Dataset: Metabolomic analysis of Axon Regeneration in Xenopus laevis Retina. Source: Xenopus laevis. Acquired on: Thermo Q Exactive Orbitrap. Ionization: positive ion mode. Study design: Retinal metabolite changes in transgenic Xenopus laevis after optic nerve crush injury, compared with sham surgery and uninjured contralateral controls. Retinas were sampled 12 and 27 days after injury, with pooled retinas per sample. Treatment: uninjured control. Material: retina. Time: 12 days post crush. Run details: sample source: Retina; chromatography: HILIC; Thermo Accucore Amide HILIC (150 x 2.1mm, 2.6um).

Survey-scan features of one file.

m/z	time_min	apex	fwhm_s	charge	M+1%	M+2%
158.1538	13.29	2.7e5	5	-	-	-
212.1490	13.29	2.7e5	4	-	-	-
342.1012	13.29	2.6e5	5	1	35	-
365.1565	13.29	2.6e5	5	-	-	-
141.1384	13.29	2.5e5	4	-	-	-
374.3411	13.29	2.5e5	5	1	25	-
272.2942	13.29	2.5e5	3	-	-	-
391.1927	13.29	2.5e5	5	-	-	-
155.1541	13.29	2.4e5	5	-	-	-
437.2349	13.29	2.4e5	5	-	-	-
511.0847	13.29	2.4e5	5	1	27	-
326.2531	13.29	2.4e5	4	-	-	-
97.0764	13.29	2.3e5	6	-	-	-
329.1929	13.29	2.3e5	5	-	-	-
228.2683	13.29	2.3e5	4	-	-	-
321.1304	13.29	2.2e5	5	-	-	-
453.2089	13.29	2.2e5	5	-	-	-
326.3775	13.29	2.2e5	5	-	-	-
409.1828	13.29	2.1e5	5	-	-	-
226.0118	13.29	2.1e5	6	-	-	-
669.4175	13.29	2.1e5	5	1	40	-
341.2656	13.29	2.1e5	3	-	-	-
188.1643	13.29	2.1e5	4	-	-	-
136.1120	13.29	2.1e5	5	-	-	-
144.1382	13.29	2.1e5	4	-	-	-
322.1348	13.29	2.0e5	5	-	-	-
172.1693	13.29	2.0e5	4	-	-	-
294.2787	13.29	2.0e5	4	-	-	-
270.3150	13.29	2.0e5	8	-	-	-
118.0864	13.29	2.0e5	4	-	-	-
174.1487	13.29	1.9e5	4	-	-	-
315.1773	13.29	1.9e5	8	-	-	-
233.2009	13.29	1.9e5	5	-	-	-
354.2844	13.29	1.9e5	5	-	-	-
432.2796	13.29	1.9e5	5	-	-	-
108.0810	13.29	1.9e5	5	-	-	-
122.0965	13.29	1.9e5	5	-	-	-
94.0656	13.29	1.9e5	8	-	-	-
141.1021	13.29	1.9e5	8	-	-	-
344.2943	13.29	1.8e5	4	-	-	-
90.0918	13.29	1.8e5	8	-	-	-
327.2500	13.29	1.8e5	5	-	-	-
200.2006	13.29	1.7e5	5	-	-	-
116.1435	13.29	1.7e5	4	-	-	-
294.9384	13.29	1.7e5	5	-	-	-
289.1407	13.29	1.7e5	5	-	-	-
259.1511	13.29	1.7e5	5	-	-	-
328.2323	13.29	1.7e5	5	-	-	-
233.0782	13.29	1.7e5	8	-	-	-
278.2321	13.29	1.7e5	9	-	-	-
509.2866	13.29	1.7e5	4	-	-	-
472.3626	13.29	1.7e5	5	-	-	-
158.9639	13.29	1.7e5	5	-	-	-
380.2131	13.29	1.7e5	5	-	-	-
405.2604	13.29	1.6e5	5	-	-	-
153.1287	13.29	1.6e5	5	-	-	-
497.2351	13.29	1.6e5	4	-	-	-
228.2319	13.29	1.6e5	8	-	-	-
355.2813	13.29	1.6e5	5	-	-	-
101.1077	13.29	1.6e5	4	-	-	-
425.2866	13.29	1.6e5	4	-	-	-
129.1386	13.29	1.6e5	5	-	-	-
242.9251	13.29	1.6e5	4	-	-	-
117.1024	13.29	1.6e5	4	-	-	-
242.2838	13.29	1.6e5	5	-	-	-
339.1290	13.29	1.6e5	5	-	-	-
713.4432	13.29	1.6e5	4	-	-	-
773.4434	13.29	1.5e5	5	-	-	-
752.5142	13.29	1.5e5	5	1	39	-
476.3059	13.29	1.5e5	5	-	-	-
178.1225	13.29	1.5e5	4	-	-	-
210.1333	13.29	1.5e5	5	-	-	-
557.1786	13.29	1.5e5	8	-	-	-
389.1770	13.29	1.5e5	5	-	-	-
362.9256	13.29	1.4e5	5	-	-	-
81.9884	13.29	1.4e5	6	-	-	-
108.0578	13.29	1.4e5	4	-	-	-
729.4176	13.29	1.4e5	5	-	-	-
368.4245	13.29	1.4e5	5	-	-	-
242.2474	13.29	1.4e5	5	-	-	-
364.3415	13.29	1.4e5	8	-	-	-
87.0921	13.31	3.5e5	4	-	-	-
115.1230	13.31	2.0e5	4	-	-	-
195.1225	13.31	1.6e5	5	-	-	-
86.0969	13.43	1.1e6	4	-	-	-
144.9819	13.43	4.1e5	5	1	5	45
86.0968	13.46	6.9e5	8	-	-	-
102.0916	13.46	4.5e5	4	-	-	-
104.1091	13.52	1.9e5	7	-	-	-
102.1280	13.53	7.1e5	4	1	5	3
279.0927	13.55	1.8e6	5	1	22	-
83.0609	13.55	1.7e6	3	-	-	-
113.1075	13.55	1.5e6	5	1	10	-
298.3098	13.55	1.5e6	4	1	18	2
79.9902	13.55	1.3e6	3	-	-	-
273.1666	13.55	1.2e6	4	1	17	-
282.3149	13.55	1.2e6	4	1	21	4
304.2992	13.55	1.2e6	4	1	22	3
263.0883	13.55	1.1e6	4	1	18	9
324.1504	13.55	1.1e6	4	1	14	-
256.2993	13.55	1.0e6	4	1	15	-
146.1173	13.55	9.1e5	4	1	8	-
353.1445	13.55	8.2e5	4	1	23	-
87.0921	13.55	6.2e5	5	-	-	-
300.3254	13.55	6.1e5	4	1	16	-
360.3616	13.55	5.7e5	4	1	19	-
203.1751	13.55	5.6e5	5	1	6	-
132.1018	13.55	5.5e5	4	1	6	9
277.1135	13.55	5.5e5	4	1	19	-
217.1043	13.55	5.3e5	5	1	5	-
155.1442	13.55	5.0e5	4	1	8	-
337.1456	13.55	4.3e5	4	1	36	-
331.2083	13.55	4.3e5	5	1	18	-
118.1227	13.55	4.1e5	4	-	-	-
313.1978	13.55	3.9e5	4	1	20	-
296.2942	13.55	3.8e5	4	1	11	-
305.1564	13.55	3.1e5	4	-	-	-
215.1250	13.55	3.0e5	5	1	3	-
111.0918	13.55	2.8e5	4	-	-	-
106.0459	13.55	2.8e5	4	-	-	-
103.0950	13.55	2.8e5	4	1	7	-
261.1303	13.55	2.8e5	4	1	3	-
279.0833	13.55	2.7e5	4	1	23	-
167.1540	13.55	2.7e5	4	1	4	26
346.3096	13.55	2.6e5	4	1	26	-
115.1231	13.55	2.5e5	4	-	-	-
95.0607	13.55	2.3e5	4	-	-	-
119.1179	13.55	2.2e5	4	-	-	-
330.3147	13.55	2.1e5	4	1	18	-
125.1073	13.55	2.1e5	5	1	5	-
312.2889	13.55	2.0e5	4	1	25	-
196.2056	13.55	2.0e5	5	1	9	-
116.1071	13.55	2.0e5	4	-	-	-
371.0913	13.55	2.0e5	4	1	27	-
255.1561	13.55	1.9e5	4	-	-	-
240.1800	13.55	1.9e5	4	-	-	-
130.1589	13.55	1.9e5	5	-	-	-
280.2992	13.55	1.9e5	4	-	-	-
296.2426	13.55	1.9e5	5	-	-	-
318.2785	13.55	1.8e5	4	1	30	15
581.3647	13.55	1.8e5	4	1	36	-
532.3832	13.55	1.7e5	4	1	34	-
100.1124	13.55	1.7e5	4	-	-	-
641.3646	13.55	1.7e5	4	1	21	-
105.1043	13.55	1.7e5	4	-	-	-
342.3358	13.55	1.6e5	4	-	-	-
121.0163	13.55	1.6e5	4	-	-	-
685.3907	13.55	1.5e5	4	1	13	-
202.1798	13.55	1.5e5	4	-	-	-
114.1278	13.55	1.5e5	4	-	-	-
495.0895	13.55	1.4e5	4	1	38	-
553.3127	13.55	1.4e5	4	1	41	-
205.1907	13.55	1.4e5	4	-	-	-
104.1071	13.64	1.3e6	4	-	-	-
102.0915	13.71	2.6e5	7	-	-	-
298.3101	13.76	1.8e6	4	1	20	2
146.1175	13.76	1.7e6	3	1	5	3
304.2995	13.76	1.6e6	4	1	20	-
263.0886	13.76	1.6e6	4	1	21	2
282.3152	13.76	1.3e6	4	1	19	6
256.2996	13.76	1.3e6	4	1	16	-
102.1281	13.76	1.2e6	3	1	5	-
324.1508	13.76	1.1e6	3	1	18	-
132.1019	13.76	1.1e6	4	1	7	5
353.1449	13.76	1.0e6	4	1	27	3
87.1003	13.76	9.3e5	3	-	-	-
203.1753	13.76	8.9e5	4	1	8	-
277.1138	13.76	8.2e5	4	1	23	-
217.1045	13.76	8.0e5	4	1	11	-
337.1460	13.76	7.9e5	3	1	23	-
300.3258	13.76	7.2e5	4	1	17	-
155.1444	13.76	6.9e5	4	1	4	-
83.0610	13.76	6.4e5	3	1	6	-
125.1074	13.76	6.3e5	4	1	7	-
360.3620	13.76	6.1e5	4	1	22	-
118.1228	13.76	6.1e5	3	-	-	-
313.1981	13.76	6.0e5	4	1	12	-
331.2087	13.76	5.8e5	4	1	15	-
261.1306	13.76	5.2e5	3	1	10	-
111.0920	13.76	5.2e5	3	-	-	-
144.9820	13.76	5.1e5	4	-	-	-
215.1253	13.76	4.9e5	4	-	-	-
305.1567	13.76	4.8e5	3	-	-	-
167.1542	13.76	4.1e5	4	-	-	-
279.0837	13.76	4.0e5	4	1	21	-
103.0951	13.76	4.0e5	3	-	-	-
127.1231	13.76	4.0e5	4	-	-	-
130.1591	13.76	3.9e5	5	1	7	-
79.9903	13.76	3.8e5	3	-	-	-
296.2945	13.76	3.7e5	4	1	18	-
371.0918	13.76	3.4e5	4	1	20	-
116.1072	13.76	3.3e5	4	-	-	-
202.1800	13.76	3.3e5	5	-	-	-
346.3100	13.76	3.2e5	4	1	22	-
349.1829	13.76	3.0e5	5	-	-	-
196.2059	13.76	3.0e5	4	-	-	-
255.1564	13.76	2.9e5	4	-	-	-
119.1181	13.76	2.8e5	5	-	-	-
139.1229	13.76	2.7e5	5	-	-	-
100.1125	13.76	2.7e5	3	-	-	-
226.9513	13.76	2.5e5	5	-	-	-
182.1903	13.76	2.4e5	5	1	10	-
95.0609	13.76	2.3e5	4	-	-	-
312.2893	13.76	2.3e5	5	1	24	-
153.1385	13.76	2.2e5	5	-	-	-
493.3130	13.76	2.1e5	3	1	28	-
597.3396	13.76	2.1e5	5	1	36	-
620.4364	13.76	2.0e5	5	1	37	-
387.0867	13.76	2.0e5	4	1	30	-
97.0765	13.76	2.0e5	4	-	-	-
146.9802	13.76	2.0e5	4	-	-	-
193.1335	13.76	1.9e5	4	-	-	-
296.2429	13.76	1.9e5	5	1	18	-
537.3393	13.76	1.9e5	3	1	33	-
393.2090	13.76	1.9e5	5	1	19	-
532.3838	13.76	1.9e5	5	1	25	-
160.1331	13.76	1.8e5	5	-	-	-
318.2918	13.76	1.8e5	4	-	-	-
553.3132	13.76	1.8e5	3	1	26	-
641.3656	13.76	1.8e5	5	1	38	-
576.4098	13.76	1.8e5	4	1	40	-
240.1803	13.76	1.8e5	5	-	-	-
101.1078	13.76	1.7e5	4	-	-	-
330.3151	13.76	1.7e5	5	1	26	-
302.2839	13.76	1.6e5	5	1	20	-
581.3655	13.76	1.6e5	5	1	31	-
114.1280	13.76	1.6e5	4	-	-	-
270.2788	13.76	1.6e5	4	1	16	-
308.2427	13.76	1.6e5	4	-	-	-
318.2787	13.76	1.6e5	5	-	-	-
254.2840	13.76	1.5e5	4	-	-	-
123.0793	13.76	1.5e5	4	-	-	-
141.1386	13.76	1.5e5	5	-	-	-
81.0454	13.76	1.5e5	4	-	-	-
685.3921	13.76	1.5e5	3	1	41	-
342.3363	13.76	1.5e5	4	-	-	-
344.2276	13.76	1.4e5	5	-	-	-
495.0900	13.76	1.4e5	4	1	18	-
280.2996	13.76	1.4e5	5	1	24	-
314.3050	13.76	1.4e5	5	-	-	-
625.3915	13.76	1.4e5	3	-	-	-
449.2871	13.76	1.4e5	4	-	-	-
104.1076	13.85	1.5e6	7	-	-	-
88.1124	13.95	5.0e5	4	-	-	-
155.1444	13.99	1.9e6	4	-	-	-
111.0920	13.99	1.8e6	4	1	5	-
300.3258	13.99	1.8e6	4	1	17	-
125.1075	13.99	1.7e6	4	1	6	-
103.0952	13.99	1.7e6	4	1	12	-
144.9821	13.99	1.5e6	4	-	-	-
360.3620	13.99	1.5e6	4	1	23	-
217.1045	13.99	1.5e6	4	1	7	-
331.2087	13.99	1.3e6	4	1	18	-
118.1228	13.99	1.3e6	4	-	-	-
83.0610	13.99	1.3e6	4	-	-	-
337.1460	13.99	1.1e6	4	1	18	-
130.1591	13.99	1.0e6	4	-	-	-
279.0838	13.99	1.0e6	4	1	16	13
95.0609	13.99	1.0e6	4	-	-	-
167.1542	13.99	9.9e5	4	1	7	27
313.1981	13.99	9.5e5	4	1	16	-
261.1307	13.99	9.4e5	4	1	11	-
346.3100	13.99	9.2e5	4	1	17	-
89.1160	13.99	9.2e5	5	-	-	-
116.1072	13.99	9.0e5	4	-	-	-
296.2945	13.99	8.9e5	4	1	24	-
305.1567	13.99	8.7e5	4	1	14	-
100.1125	13.99	8.2e5	5	-	-	-
127.1231	13.99	7.9e5	4	-	-	-
97.0765	13.99	7.8e5	6	-	-	-
139.1229	13.99	7.1e5	5	-	-	-
119.1181	13.99	7.1e5	4	-	-	-
196.2059	13.99	7.0e5	4	1	15	-
371.0920	13.99	6.7e5	4	1	25	8
146.9802	13.99	6.5e5	4	-	-	-
101.1078	13.99	6.4e5	5	-	-	-
160.1331	13.99	5.9e5	4	-	-	-
123.0792	13.99	5.5e5	4	-	-	-
349.1830	13.99	5.5e5	4	1	17	-
141.1385	13.99	5.4e5	4	-	-	-
641.3657	13.99	5.3e5	4	1	27	-
215.1253	13.99	5.3e5	4	-	-	-
153.1385	13.99	5.3e5	4	-	-	-
79.9903	13.99	5.3e5	4	-	-	-
597.3395	13.99	5.2e5	5	1	35	-
94.0656	13.99	5.2e5	4	-	-	-
537.3395	13.99	5.2e5	5	1	29	-
114.1280	13.99	5.0e5	4	-	-	-
576.4103	13.99	5.0e5	4	1	34	-
270.2789	13.99	4.9e5	5	-	-	-
193.1335	13.99	4.9e5	4	-	-	-
81.0454	13.99	4.8e5	5	-	-	-
532.3839	13.99	4.8e5	4	1	23	-
620.4365	13.99	4.8e5	4	1	37	-
553.3132	13.99	4.8e5	4	1	27	-
296.2429	13.99	4.7e5	4	-	-	-
312.2893	13.99	4.6e5	4	1	22	-
493.3131	13.99	4.5e5	4	1	30	-
330.3151	13.99	4.5e5	4	1	26	-
182.1903	13.99	4.4e5	4	-	-	-
202.1800	13.99	4.4e5	4	-	-	-
226.9513	13.99	4.4e5	4	-	-	-
387.0867	13.99	4.3e5	4	-	-	-
318.2788	13.99	4.3e5	4	-	-	-
318.2919	13.99	4.2e5	5	-	-	-
255.1565	13.99	4.2e5	4	-	-	-
251.1850	13.99	4.1e5	5	-	-	-
240.1803	13.99	4.1e5	4	-	-	-
302.2839	13.99	4.0e5	5	-	-	-
685.3919	13.99	4.0e5	4	1	38	-
301.0750	13.99	3.9e5	5	-	-	-
393.2090	13.99	3.9e5	5	1	17	-
348.3258	13.99	3.6e5	4	-	-	-
342.3363	13.99	3.6e5	4	1	21	-
90.0919	13.99	3.6e5	4	-	-	-
150.1277	13.99	3.6e5	4	-	-	-
74.0720	13.99	3.5e5	5	-	-	-
108.0578	13.99	3.5e5	5	-	-	-
108.0811	13.99	3.5e5	5	-	-	-
308.2428	13.99	3.4e5	5	-	-	-
581.3657	13.99	3.4e5	5	1	26	-
280.2996	13.99	3.4e5	4	-	-	-
625.3919	13.99	3.3e5	4	1	31	-
365.1569	13.99	3.3e5	5	-	-	-
344.2275	13.99	3.3e5	4	-	-	-
409.1830	13.99	3.2e5	4	-	-	-
495.0899	13.99	3.1e5	5	-	-	-
193.1812	13.99	3.1e5	4	-	-	-
664.4624	13.99	3.0e5	4	1	40	-
453.2093	13.99	3.0e5	4	-	-	-
158.1539	13.99	3.0e5	6	-	-	-
254.2840	13.99	2.9e5	5	-	-	-
336.2740	13.99	2.9e5	4	-	-	-
106.0654	13.99	2.8e5	6	-	-	-
708.4885	13.99	2.8e5	4	1	33	-
405.0530	13.99	2.8e5	5	-	-	-
729.4181	13.99	2.7e5	5	-	-	-
129.1387	13.99	2.7e5	6	-	-	-
300.2013	13.99	2.6e5	5	-	-	-
136.1121	13.99	2.6e5	6	-	-	-
228.2685	13.99	2.6e5	6	-	-	-
155.1542	13.99	2.6e5	5	-	-	-
278.0668	13.99	2.5e5	6	-	-	-
350.1664	13.99	2.5e5	6	-	-	-
271.1514	13.99	2.5e5	5	-	-	-
388.2537	13.99	2.5e5	4	-	-	-
314.3049	13.99	2.4e5	4	-	-	-
116.1436	13.99	2.4e5	4	-	-	-
432.2800	13.99	2.4e5	5	-	-	-
90.9771	13.99	2.3e5	7	-	-	-
212.1491	13.99	2.3e5	5	-	-	-
122.0966	13.99	2.3e5	6	-	-	-
172.1695	13.99	2.3e5	5	-	-	-
188.1643	13.99	2.2e5	6	-	-	-
437.2352	13.99	2.2e5	6	-	-	-
669.4177	13.99	2.2e5	7	-	-	-
118.0865	13.99	2.2e5	4	-	-	-
449.2869	13.99	2.2e5	6	-	-	-
479.0952	13.99	2.1e5	5	-	-	-
321.1306	13.99	2.1e5	6	-	-	-
233.2010	13.99	2.1e5	7	-	-	-
120.0810	13.99	2.1e5	5	-	-	-
174.1488	13.99	2.1e5	6	-	-	-
374.3413	13.99	2.1e5	6	-	-	-
106.0866	13.99	2.1e5	6	-	-	-
509.2870	13.99	2.1e5	6	-	-	-
320.2944	13.99	2.0e5	6	-	-	-
488.3576	13.99	2.0e5	4	1	41	-
341.2660	13.99	2.0e5	6	-	-	-
326.3778	13.99	1.9e5	6	-	-	-
511.0849	13.99	1.9e5	4	-	-	-
85.0767	13.99	1.9e5	6	-	-	-
250.2011	13.99	1.8e5	5	-	-	-
99.0922	13.99	1.8e5	7	-	-	-
270.3152	13.99	1.8e5	6	-	-	-
259.1513	13.99	1.8e5	7	-	-	-
294.9387	13.99	1.8e5	6	-	-	-
272.2944	13.99	1.7e5	7	-	-	-
141.1022	13.99	1.7e5	5	-	-	-
173.0784	13.99	1.7e5	4	-	-	-
214.2164	13.99	1.7e5	4	-	-	-
144.1383	13.99	1.7e5	5	-	-	-
294.2789	13.99	1.7e5	7	-	-	-
205.1909	13.99	1.7e5	4	-	-	-
222.1699	13.99	1.7e5	5	-	-	-
322.1348	13.99	1.7e5	7	-	-	-
200.2007	13.99	1.6e5	6	-	-	-
328.2326	13.99	1.6e5	5	-	-	-
391.1928	13.99	1.6e5	5	-	-	-
476.3061	13.99	1.6e5	5	-	-	-
158.9640	13.99	1.6e5	5	-	-	-
186.1851	13.99	1.6e5	6	-	-	-
497.2353	13.99	1.6e5	5	-	-	-
328.3205	13.99	1.5e5	5	-	-	-
153.1288	13.99	1.5e5	6	-	-	-
157.1698	13.99	1.5e5	6	-	-	-
389.1773	13.99	1.5e5	7	-	-	-
773.4445	13.99	1.4e5	6	1	59	-
368.4246	13.99	1.4e5	5	-	-	-
242.2839	13.99	1.4e5	6	-	-	-
